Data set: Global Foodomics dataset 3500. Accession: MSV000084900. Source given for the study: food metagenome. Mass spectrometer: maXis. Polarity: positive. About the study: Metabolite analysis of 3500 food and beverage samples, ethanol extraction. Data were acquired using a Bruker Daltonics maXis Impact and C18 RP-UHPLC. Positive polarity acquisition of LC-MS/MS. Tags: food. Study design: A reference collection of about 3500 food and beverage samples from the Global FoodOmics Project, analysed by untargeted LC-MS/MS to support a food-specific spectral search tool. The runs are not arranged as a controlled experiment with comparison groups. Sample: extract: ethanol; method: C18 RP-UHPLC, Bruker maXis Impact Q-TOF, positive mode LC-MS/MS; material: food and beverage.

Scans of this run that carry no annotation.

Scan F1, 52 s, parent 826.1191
146.0608	3
188.0714	28
189.0728	4
203.0556	2
203.1420	1
205.0977	13
622.0295	100
623.0291	15
624.0323	2
644.0013	1

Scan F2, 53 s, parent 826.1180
146.0606	2
188.0710	22
189.0733	3
205.0963	11
206.0985	4
540.0098	1
622.0290	100
623.0289	15
624.0323	2
644.0129	4

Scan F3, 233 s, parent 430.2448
81.0708	3
102.0944	4
115.0400	10
123.1167	15
159.0652	34
160.0691	4
216.1228	100
217.1266	9
242.1421	6
430.2419	11

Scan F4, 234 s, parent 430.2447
99.0451	5
102.0933	12
115.0403	17
123.1181	19
159.0652	47
176.0927	6
216.1229	100
217.1266	11
242.1397	9
430.2410	9

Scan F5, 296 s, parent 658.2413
307.1675	8
308.0937	8
485.2044	14
529.1996	9
531.2121	5
569.2292	10
614.2516	37
615.2493	12
636.2633	6
658.2420	100

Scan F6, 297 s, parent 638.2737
130.0501	17
162.0224	17
177.0331	100
179.0487	57
283.1703	20
285.1860	26
306.0755	21
308.0910	45
317.1570	15
592.2674	16

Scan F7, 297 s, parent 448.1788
230.1171	10
262.0887	8
299.1879	9
330.1559	15
332.0944	33
333.0972	7
376.1590	34
377.1577	10
402.1746	26
448.1783	100

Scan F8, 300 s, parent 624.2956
393.9719	2
413.9761	2
415.9734	1
455.9900	2
475.9934	3
477.9886	4
540.0058	12
541.0106	2
558.0161	4
622.0290	100

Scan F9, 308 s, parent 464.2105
88.0216	37
134.0271	100
136.0214	7
245.1530	14
283.1699	25
284.1721	10
285.1841	21
287.2036	10
288.2069	6
331.1904	11

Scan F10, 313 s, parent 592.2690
130.0500	20
162.0220	20
177.0329	100
179.0485	65
231.0425	15
233.0578	20
285.1858	72
286.1893	15
308.0912	39
317.1591	21

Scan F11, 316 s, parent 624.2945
393.9713	3
413.9768	2
415.9712	2
455.9871	2
475.9933	3
477.9883	4
540.0063	13
541.0104	2
558.0167	4
622.0292	100

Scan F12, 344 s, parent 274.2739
102.0919	3
106.0876	6
256.2643	13
257.2672	5
274.2738	100
